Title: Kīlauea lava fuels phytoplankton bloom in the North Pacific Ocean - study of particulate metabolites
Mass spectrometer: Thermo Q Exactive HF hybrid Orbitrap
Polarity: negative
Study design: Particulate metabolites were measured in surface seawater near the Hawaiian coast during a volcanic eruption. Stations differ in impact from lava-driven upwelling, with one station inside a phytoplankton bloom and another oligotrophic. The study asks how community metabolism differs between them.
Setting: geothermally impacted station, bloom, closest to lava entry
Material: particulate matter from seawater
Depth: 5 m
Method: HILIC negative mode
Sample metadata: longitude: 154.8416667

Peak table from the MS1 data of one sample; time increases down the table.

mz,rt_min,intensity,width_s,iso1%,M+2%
103.9884,11.10,4.0e4,6,-,-
114.9352,11.11,2.4e5,10,-,-
95.9750,11.11,1.2e5,7,-,-
226.9158,11.11,5.8e4,19,-,-
233.1546,11.11,5.5e4,33,-,-
116.8987,11.11,3.7e4,8,-,-
242.8732,11.13,6.6e4,13,-,-
174.9405,11.13,4.9e4,10,-,-
155.0585,11.14,3.5e5,10,-,-
292.0729,11.14,1.2e5,9,-,-
236.8708,11.14,7.4e4,5,-,-
61.0091,11.14,6.8e4,11,-,-
109.0397,11.14,5.9e4,7,-,-
242.0800,11.16,1.7e5,10,-,-
154.0615,11.16,1.2e5,9,-,-
319.0805,11.16,7.5e4,9,-,-
149.9618,11.16,5.0e4,14,-,-
222.9697,11.16,4.2e4,8,-,-
182.0314,11.17,3.6e5,8,-,-
142.9164,11.17,1.9e5,27,-,-
139.0253,11.17,6.4e4,5,-,-
318.0964,11.17,6.3e4,9,-,-
171.0058,11.19,1.4e5,8,-,-
283.1040,11.19,1.0e5,9,-,-
95.9567,11.19,5.8e4,25,-,-
77.9685,11.19,5.0e4,12,-,-
161.0450,11.19,4.9e4,6,-,-
156.9958,11.19,4.8e4,10,-,-
61.0267,11.21,9.9e4,18,-,-
103.0390,11.21,4.8e4,18,-,-
197.0216,11.21,3.1e4,7,-,-
126.0022,11.22,1.7e5,18,-,-
221.8006,11.22,7.5e4,9,-,-
190.9184,11.22,6.0e4,5,-,-
117.0911,11.22,3.7e4,10,-,-
79.9562,11.24,1.6e5,17,-,-
125.0098,11.24,9.8e4,13,-,-
224.9187,11.24,7.4e4,30,-,-
85.0284,11.24,5.1e4,11,-,-
222.7909,11.24,4.0e4,10,-,-
103.9885,11.25,4.8e4,8,-,-
107.0352,11.27,2.4e5,9,-,-
83.0240,11.27,2.2e5,4,-,-
132.0558,11.27,1.8e5,11,-,-
116.9334,11.27,1.3e5,19,-,-
222.9299,11.27,7.0e4,28,-,-
264.9434,11.27,5.6e4,18,-,-
98.0236,11.27,5.0e4,11,-,-
404.5598,11.29,9.1e4,31,-,-
176.9562,11.29,4.8e4,8,-,-
152.9705,11.30,5.1e4,12,-,-
60.9672,11.32,1.3e5,7,-,-
239.8713,11.32,5.6e4,17,-,-
199.1699,11.32,4.8e4,7,-,-
214.0804,11.33,1.8e5,52,-,-
60.9571,11.33,9.8e4,8,-,-
129.0182,11.33,9.8e4,6,-,-
227.7340,11.33,6.6e4,6,-,-
171.1384,11.33,6.1e4,52,-,-
213.7837,11.35,1.1e5,18,-,-
175.0607,11.37,1.7e5,13,-,-
211.0376,11.37,1.4e5,11,-,-
294.0230,11.37,7.5e4,9,-,-
137.9397,11.37,5.1e4,15,-,-
259.0416,11.39,1.1e5,9,-,-
61.0033,11.39,1.0e5,7,-,-
140.9647,11.39,7.2e4,41,-,-
61.0170,11.40,1.9e5,17,-,-
117.0911,11.40,5.2e4,8,-,-
60.9739,11.42,9.2e4,27,-,-
129.0184,11.43,2.5e5,9,-,-
85.0283,11.43,1.1e5,17,-,-
227.7378,11.43,9.3e4,10,-,-
104.9852,11.43,5.0e4,31,-,-
213.0737,11.45,1.7e5,8,-,-
94.9240,11.45,6.2e4,10,-,-
170.9131,11.45,4.8e4,12,-,-
134.9596,11.47,1.4e5,12,-,-
211.2820,11.47,4.1e4,10,-,-
114.9352,11.48,3.3e5,22,-,-
107.0352,11.48,1.7e5,6,-,-
118.0402,11.48,4.8e4,8,-,-
60.9567,11.50,1.4e5,21,-,-
330.0618,11.50,6.6e4,8,-,-
239.1132,11.50,4.4e4,9,-,-
208.9497,11.51,6.5e4,31,-,-
152.0346,11.51,5.1e4,8,-,-
96.9764,11.53,1.6e5,61,-,-
129.0548,11.53,7.4e4,25,-,-
87.0076,11.53,6.9e4,14,-,-
111.0189,11.53,5.0e4,34,-,-
154.9466,11.54,2.0e5,49,-,-
223.7981,11.54,1.2e5,69,-,-
103.0390,11.54,7.6e4,66,-,-
146.0644,11.54,7.5e4,8,-,-
396.1090,11.56,1.0e5,8,-,-
227.7384,11.56,8.4e4,13,-,-
242.8732,11.56,6.5e4,16,-,-
191.0557,11.58,3.6e5,9,-,-
127.0504,11.58,1.7e5,7,-,-
168.0147,11.58,1.1e5,8,-,-
114.9352,11.59,3.6e5,21,-,-
128.0343,11.59,9.9e4,16,-,-
61.0092,11.59,7.6e4,36,-,-
103.9884,11.59,7.5e4,9,-,-
161.0450,11.59,6.0e4,25,-,-
330.8616,11.59,5.8e4,8,-,-
222.7910,11.59,4.4e4,7,-,-
178.0365,11.61,3.1e5,10,-,-
194.9055,11.61,2.9e5,34,-,-
350.8677,11.61,1.9e5,63,-,-
256.2365,11.61,1.2e5,45,-,-
159.0658,11.61,8.6e4,19,-,-
197.8074,11.61,5.2e4,8,-,-
152.9260,11.61,4.9e4,20,-,-
210.9315,11.62,2.7e5,18,-,-
321.0499,11.62,1.6e5,9,-,-
232.9248,11.62,1.6e5,10,-,-
390.1203,11.62,1.3e5,8,-,-
387.1156,11.62,9.1e4,8,-,-
432.0726,11.62,7.8e4,8,-,-
288.9093,11.62,7.2e4,9,-,-
111.9258,11.62,4.4e4,15,-,-
423.0339,11.64,3.0e5,8,-,-
421.0362,11.64,2.9e5,10,-,-
399.1555,11.64,2.0e5,9,-,-
133.0173,11.64,9.4e4,17,-,-
209.9340,11.64,9.3e4,9,-,-
147.0291,11.64,6.8e4,23,-,-
95.9791,11.65,2.8e5,62,-,-
375.1191,11.65,1.7e5,11,-,-
286.9124,11.65,1.4e5,13,-,-
145.0508,11.65,1.3e5,6,-,-
363.0790,11.65,1.1e5,9,-,-
98.0237,11.65,8.6e4,21,-,-
355.1541,11.67,1.1e5,9,-,-
176.9562,11.67,8.7e4,16,-,-
434.0705,11.67,8.1e4,8,-,-
239.1403,11.67,7.9e4,34,-,-
241.0119,11.67,7.8e4,7,-,-
225.7957,11.67,7.5e4,13,-,-
60.9740,11.67,7.3e4,19,-,-
391.0977,11.67,7.2e4,8,-,-
283.6298,11.67,6.2e4,61,-,-
150.9587,11.67,5.7e4,17,-,-
132.0558,11.68,1.6e5,8,-,-
239.8715,11.68,8.8e4,15,-,-
61.0098,11.68,8.6e4,8,-,-
287.1254,11.68,6.2e4,9,-,-
254.8823,11.70,1.8e5,33,-,-
170.9963,11.70,1.6e5,20,-,-
331.1155,11.72,9.5e4,7,-,-
249.9704,11.73,1.6e5,94,-,-
219.0509,11.73,1.3e5,9,-,-
131.0453,11.73,1.1e5,10,-,-
151.9505,11.75,6.3e4,10,-,-
96.9837,11.75,6.0e4,37,-,-
152.0346,11.75,4.9e4,10,-,-
60.8694,11.76,3.8e5,4,-,-
60.9667,11.76,1.8e5,9,-,-
60.9751,11.76,7.7e4,7,-,-
213.7837,11.76,7.3e4,13,-,-
134.9597,11.79,1.5e5,28,-,-
60.9794,11.81,1.2e5,24,-,-
61.0050,11.81,1.1e5,12,-,-
284.2683,11.81,1.1e5,37,-,-
61.0270,11.82,1.8e5,40,-,-
176.9563,11.82,6.1e4,6,-,-
130.9828,11.82,5.5e4,8,-,-
137.9397,11.82,4.1e4,8,-,-
227.7358,11.84,1.1e5,31,-,-
121.0509,11.84,7.9e4,6,-,-
77.9685,11.84,7.6e4,44,-,-
207.9531,11.84,6.5e4,29,-,-
112.9982,11.84,5.6e4,7,-,-
237.1246,11.86,2.3e5,50,-,-
208.9497,11.86,7.3e4,34,-,-
224.9187,11.86,5.7e4,13,-,-
61.0093,11.87,9.5e4,22,-,-
103.9979,11.87,9.3e4,35,-,-
60.9566,11.90,1.8e5,17,-,-
214.0809,11.90,1.7e5,16,-,-
104.9853,11.90,7.5e4,18,-,-
191.9753,11.92,1.2e5,33,-,-
264.9432,11.92,1.1e5,23,-,-
60.9737,11.92,9.2e4,17,-,-
206.9523,11.93,2.6e5,38,-,-
228.0702,11.93,8.9e4,30,-,-
192.9720,11.95,1.3e5,37,-,-
181.0475,11.95,1.1e5,7,-,-
104.0343,11.96,9.0e4,8,-,-
94.9631,11.96,7.7e4,27,-,-
87.0077,11.96,7.7e4,13,-,-
75.0076,11.98,1.4e5,87,-,-
84.0080,11.98,7.8e4,13,-,-
239.8712,11.98,7.4e4,10,-,-
129.0549,11.98,6.3e4,7,-,-
141.0006,12.01,1.3e5,83,-,-
171.1384,12.01,5.8e4,6,-,-
224.9187,12.01,5.3e4,5,-,-
109.0397,12.03,3.2e5,9,-,-
145.0512,12.03,2.7e5,6,-,-
92.0243,12.03,2.0e5,6,-,-
91.0291,12.03,1.6e5,7,-,-
131.0354,12.03,1.3e5,6,-,-
169.0978,12.03,4.0e4,13,-,-
60.8695,12.04,3.3e5,13,-,-
171.8308,12.06,2.6e5,4,-,-
74.0236,12.07,1.7e5,11,-,-
188.9812,12.07,6.4e4,11,-,-
129.0911,12.09,8.7e4,53,-,-
176.9563,12.09,7.6e4,11,-,-
174.8892,12.10,3.8e5,10,-,-
137.9397,12.12,6.8e4,19,-,-
87.0077,12.13,5.1e4,6,-,-
190.9746,12.15,2.5e5,39,-,-
133.9842,12.15,2.1e5,53,-,-
155.9997,12.15,8.5e4,36,-,-
221.8006,12.15,8.2e4,45,-,-
139.0315,12.17,1.6e5,11,-,-
127.8964,12.18,2.1e5,180,-,-
61.0098,12.20,9.9e4,34,-,-
140.9647,12.20,6.1e4,12,-,-
237.8714,12.21,1.1e5,57,-,-
222.9300,12.21,9.7e4,34,-,-
72.9919,12.21,6.0e4,6,-,-
60.9787,12.23,8.9e4,27,-,-
176.9562,12.23,7.7e4,6,-,-
60.8695,12.26,3.2e5,9,-,-
61.0359,12.26,1.3e5,21,-,-
104.9853,12.26,7.1e4,12,-,-
129.0548,12.26,5.7e4,9,-,-
83.0239,12.27,3.4e5,4,-,-
109.0397,12.27,3.0e5,4,-,-
132.0558,12.27,2.2e5,8,-,-
145.0500,12.27,1.2e5,10,-,-
98.0237,12.27,8.5e4,22,-,-
111.0189,12.27,7.2e4,6,-,-
157.0510,12.27,7.0e4,5,-,-
91.0291,12.29,1.5e5,3,-,-
189.0595,12.29,1.5e5,8,-,-
283.6297,12.30,6.2e4,13,-,-
254.8824,12.32,1.7e5,14,-,-
240.8709,12.32,1.4e5,42,-,-
144.0659,12.32,9.3e4,8,-,-
172.9573,12.34,3.1e5,13,-,-
115.0754,12.34,2.5e5,211,-,-
214.0804,12.34,2.1e5,30,-,-
252.8844,12.34,1.9e5,13,-,-
267.0727,12.34,1.8e5,5,-,-
259.9942,12.35,1.5e5,12,-,-
61.0099,12.35,1.2e5,21,-,-
84.0079,12.35,1.1e5,13,-,-
85.0283,12.35,1.1e5,14,-,-
239.8713,12.35,8.7e4,19,-,-
175.0468,12.35,8.3e4,5,-,-
203.9916,12.37,3.7e5,8,-,-
114.9352,12.37,3.1e5,27,-,-
331.0467,12.37,1.9e5,8,-,-
484.0916,12.37,1.8e5,8,-,-
205.9889,12.37,1.5e5,8,-,-
330.8620,12.37,1.1e5,7,-,-
238.8702,12.37,9.7e4,17,-,-
332.8598,12.37,9.5e4,9,-,-
264.0414,12.37,9.1e4,6,-,-
371.0269,12.37,8.5e4,7,-,-
60.8695,12.38,3.4e5,5,-,-
244.0164,12.38,2.2e5,13,27,-
214.0207,12.38,2.0e5,8,-,-
168.0272,12.38,1.7e5,7,-,-
170.9963,12.38,1.7e5,16,-,-
355.0491,12.38,1.6e5,8,-,-
219.9694,12.38,1.3e5,8,-,-
234.8723,12.38,1.2e5,22,-,-
232.9248,12.38,1.0e5,8,-,-
259.0135,12.38,9.4e4,11,-,-
302.0074,12.38,6.9e4,12,-,-
147.0421,12.40,8.7e4,6,-,-
129.0184,12.40,8.2e4,6,-,-
335.0991,12.41,1.0e5,8,-,-
168.0146,12.41,9.9e4,6,-,-
337.0511,12.41,6.3e4,5,-,-
225.7956,12.41,5.4e4,5,-,-
200.9861,12.43,7.5e4,7,-,-
242.8730,12.43,7.1e4,6,-,-
91.0210,12.44,1.7e5,67,-,-
227.7376,12.44,1.1e5,18,-,-
434.0707,12.44,1.1e5,7,-,-
432.0727,12.44,8.7e4,7,-,-
399.1552,12.46,1.8e5,9,-,-
61.0043,12.46,9.7e4,14,-,-
88.0029,12.46,8.9e4,93,-,-
236.8708,12.46,7.3e4,17,-,-
341.1094,12.47,1.7e5,13,-,-
390.1203,12.47,8.7e4,6,-,-
388.1235,12.49,1.9e5,8,-,-
377.0863,12.49,8.6e4,12,-,-
375.1192,12.50,2.3e5,9,-,-
78.9579,12.50,1.9e5,17,-,-
110.9842,12.50,1.6e5,14,-,-
169.8334,12.50,1.0e5,17,-,-
171.8308,12.50,7.8e4,7,-,-
171.1384,12.50,6.8e4,35,-,-
167.8361,12.52,8.8e4,9,-,-
214.8326,12.52,8.4e4,16,-,-
355.1541,12.53,1.1e5,9,-,-
109.0396,12.53,7.7e4,7,-,-
207.9528,12.53,6.3e4,6,-,-
140.9184,12.55,2.1e5,6,-,-
107.0352,12.56,1.2e5,6,-,-
138.0188,12.56,9.2e4,99,-,-
60.9743,12.58,1.1e5,18,-,-
228.0701,12.60,8.1e4,11,-,-
122.9511,12.60,5.4e4,4,-,-
111.0189,12.61,8.4e4,21,-,-
130.9828,12.61,6.7e4,21,-,-
138.8592,12.61,5.3e4,12,-,-
152.9470,12.63,9.1e4,38,-,-
259.0134,12.63,6.3e4,8,-,-
114.9352,12.64,3.6e5,17,-,-
172.0097,12.64,2.3e5,8,-,-
88.0393,12.64,1.9e5,9,-,-
60.9571,12.64,1.5e5,7,-,-
166.9273,12.64,8.7e4,43,-,-
98.0237,12.64,5.8e4,18,-,-
129.0548,12.66,7.2e4,6,-,-
233.1546,12.66,5.7e4,10,-,-
131.0341,12.67,1.8e5,14,-,-
61.0093,12.67,1.2e5,17,-,-
187.9872,12.67,1.0e5,6,-,-
170.8326,12.67,6.1e4,9,-,-
415.1465,12.69,9.0e4,6,-,-
84.0079,12.69,7.6e4,25,-,-
60.8695,12.70,3.4e5,18,-,-
60.9669,12.70,2.0e5,7,-,-
118.0402,12.70,5.0e4,8,-,-
161.0450,12.72,8.1e4,13,-,-
217.0830,12.74,6.4e4,7,-,-
109.0397,12.75,3.4e5,7,-,-
83.0239,12.75,3.2e5,8,-,-
152.0346,12.75,6.5e4,16,-,-
193.9730,12.75,4.7e4,13,-,-
212.1319,12.77,5.3e4,8,-,-
60.9475,12.78,1.9e5,61,-,-
115.0390,12.80,1.3e5,10,-,-
133.0174,12.81,1.0e5,17,-,-
211.2819,12.81,6.5e4,10,-,-
87.0076,12.81,6.1e4,18,-,-
60.8695,12.83,3.5e5,9,-,-
60.9750,12.83,9.1e4,10,-,-
300.0494,12.83,8.3e4,6,-,-
212.8345,12.83,6.0e4,14,-,-
112.9221,12.85,6.9e4,14,-,-
60.9737,12.86,1.5e5,69,-,-
140.9648,12.86,6.4e4,8,-,-
136.8908,12.88,1.2e5,23,-,-
114.9352,12.89,3.3e5,5,-,-
306.0502,12.89,1.4e5,9,-,-
138.0188,12.89,9.0e4,23,-,-
128.0343,12.89,5.7e4,8,-,-
150.9587,12.91,8.6e4,50,-,-
60.9669,12.92,1.2e5,9,-,-
107.0352,12.94,3.4e5,3,-,-
132.0558,12.94,1.9e5,11,-,-
167.8360,12.94,8.0e4,22,-,-
129.0184,12.94,5.5e4,8,-,-
149.9619,12.95,8.5e4,52,-,-
114.9352,12.97,3.1e5,6,-,-
61.0033,12.97,1.5e5,7,-,-
61.0096,12.97,1.1e5,32,-,-
103.9885,12.99,6.1e4,48,-,-
228.0701,13.00,7.4e4,20,-,-
85.0284,13.02,8.8e4,54,-,-
98.0236,13.02,5.8e4,20,-,-
112.9220,13.02,5.8e4,5,-,-
129.0548,13.03,6.8e4,17,-,-
227.7337,13.05,1.3e5,18,-,-
301.1636,13.06,1.4e5,11,-,-
120.0372,13.06,1.1e5,6,-,-
233.1547,13.06,7.1e4,9,-,-
96.9764,13.08,1.2e5,55,-,-
102.0265,13.08,1.1e5,7,-,-
102.0549,13.08,7.4e4,6,-,-
61.0270,13.11,1.7e5,34,-,-
99.0077,13.11,8.8e4,6,-,-
164.9388,13.11,6.6e4,13,-,-
147.0291,13.13,2.1e5,13,-,-
606.0754,13.14,1.8e5,10,-,-
117.0397,13.14,1.6e5,147,-,-
221.8007,13.16,8.2e4,35,-,-
61.1147,13.17,3.6e5,21,-,-
60.8695,13.17,3.5e5,14,-,-
60.9567,13.17,2.0e5,30,-,-
237.8712,13.19,8.8e4,8,-,-
89.0233,13.19,6.5e4,11,-,-
323.0293,13.20,2.9e5,9,-,-
83.0240,13.20,2.6e5,5,-,-
61.0042,13.20,1.1e5,15,-,-
92.0495,13.22,1.5e5,38,-,-
121.0509,13.22,1.3e5,10,-,-
